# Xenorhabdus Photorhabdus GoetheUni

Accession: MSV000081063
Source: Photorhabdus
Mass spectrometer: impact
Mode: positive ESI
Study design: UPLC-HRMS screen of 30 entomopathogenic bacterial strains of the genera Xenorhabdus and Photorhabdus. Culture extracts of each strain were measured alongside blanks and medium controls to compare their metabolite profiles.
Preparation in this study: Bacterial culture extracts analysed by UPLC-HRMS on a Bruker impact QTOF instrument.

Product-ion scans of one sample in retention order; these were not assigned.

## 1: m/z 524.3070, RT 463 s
95.084:18
99.091:26
107.083:18
116.067:28
119.084:41
124.078:24
129.100:23
133.084:40
145.095:79
146.093:18
147.079:35
163.056:38
177.111:27
179.142:25
187.107:76
199.105:24
216.134:100
234.143:31
235.119:19
253.131:20
266.211:54
276.193:33
280.194:22
294.205:61
295.208:18
314.169:43
491.325:20
509.333:26

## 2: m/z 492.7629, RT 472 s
107.047:6
119.084:30
120.081:3
129.101:7
132.055:4
133.060:7
147.080:100
148.083:7
155.081:21
163.058:4
183.149:19
213.086:12
216.138:11
217.136:5
224.138:3
230.113:66
231.118:6
240.171:4
244.133:32
245.130:7
252.136:9
317.037:4
337.223:36
338.227:4
365.220:14
366.219:4
391.202:4
491.216:6

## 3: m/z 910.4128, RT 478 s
104.050:7
120.079:15
129.101:12
135.026:6
147.079:8
147.112:13
163.058:18
181.097:5
201.105:13
226.154:15
229.100:15
244.165:84
245.128:5
245.168:19
264.103:7
292.100:59
293.102:13
358.158:5
376.169:45
377.175:6
391.234:16
488.286:19
489.292:5
601.315:7
619.327:100
620.331:38
621.333:11
910.417:42

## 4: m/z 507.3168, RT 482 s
102.066:96
109.072:42
116.070:25
117.088:24
119.084:24
124.080:52
129.104:28
130.076:37
130.100:22
131.087:41
133.085:100
135.025:25
138.096:28
146.095:25
147.080:83
147.098:22
153.100:30
175.116:26
177.112:54
179.144:42
180.145:50
200.137:27
210.123:24
211.111:24
220.078:30
226.156:32
228.134:62
280.189:28

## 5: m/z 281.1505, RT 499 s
95.082:31
104.060:22
105.071:26
107.047:22
109.098:20
117.070:30
119.083:90
128.059:34
129.068:37
130.072:37
131.079:22
132.053:22
134.018:22
135.024:54
136.027:21
149.094:42
161.042:31
161.119:21
163.057:22
163.148:24
164.020:24
179.143:19
190.874:19
201.044:35
234.184:18
240.232:100
262.175:19
279.091:40

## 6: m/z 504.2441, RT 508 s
102.066:14
109.074:7
119.084:12
120.079:9
124.080:10
129.068:17
130.076:51
131.081:10
133.084:20
135.026:41
155.080:36
161.043:21
163.057:100
164.060:13
165.055:8
177.113:12
183.149:15
217.133:12
226.156:15
230.113:35
240.170:9
244.129:39
252.133:8
260.110:86
261.115:15
337.225:17
365.217:15
484.292:11

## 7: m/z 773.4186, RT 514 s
101.060:11
102.066:16
124.081:15
129.090:9
130.076:12
131.087:20
133.084:55
134.089:11
147.079:41
148.082:9
153.100:14
155.082:10
163.058:10
175.112:13
177.110:30
191.127:15
217.134:15
229.154:34
236.811:10
242.150:10
244.132:44
260.111:9
286.173:11
326.206:11
360.191:12
383.229:100
384.232:26
439.289:11

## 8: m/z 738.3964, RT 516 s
110.069:2
116.069:4
124.080:2
129.068:3
130.076:5
133.085:5
135.025:5
147.080:2
161.043:3
163.057:14
177.112:3
183.149:10
211.144:23
212.147:4
229.154:6
272.122:9
300.116:100
301.119:18
302.113:6
324.227:15
325.232:3
326.206:7
327.210:2
413.199:10
414.202:3
439.291:61
440.294:16
738.398:2

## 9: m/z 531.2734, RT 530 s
102.065:1
107.084:1
111.042:2
118.085:2
119.084:100
120.087:10
129.054:2
133.063:12
133.084:1
134.067:1
135.079:4
263.127:8
264.130:2
531.274:2

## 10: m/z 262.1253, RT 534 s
95.047:4
95.084:8
97.063:7
105.068:12
111.042:14
113.060:10
115.051:7
117.068:28
119.086:4
121.063:4
125.059:5
128.062:8
129.069:12
130.075:8
131.084:17
133.101:4
139.076:6
141.069:8
143.084:14
155.084:8
159.081:20
160.086:7
183.092:5
217.121:19
243.139:6
257.150:4
259.169:100
260.173:30

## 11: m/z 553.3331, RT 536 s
101.057:11
102.066:44
103.074:17
109.072:19
112.087:16
119.081:12
124.079:39
129.090:15
130.079:12
131.069:11
131.086:30
133.085:92
134.088:11
140.067:59
141.113:100
145.097:17
146.094:17
147.078:27
147.101:11
177.113:36
190.120:11
191.127:11
195.174:12
211.143:13
238.157:14
239.138:17
244.130:30
256.164:46

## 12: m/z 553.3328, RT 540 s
101.058:17
102.065:31
103.074:9
109.074:15
116.106:6
117.089:6
124.079:27
129.092:9
131.087:25
133.085:69
140.068:11
141.112:12
145.097:18
147.076:20
147.100:10
153.100:10
160.107:7
168.107:8
177.112:23
183.148:21
197.127:7
211.143:37
242.186:7
244.130:100
245.132:17
256.165:31
310.213:8
553.332:50
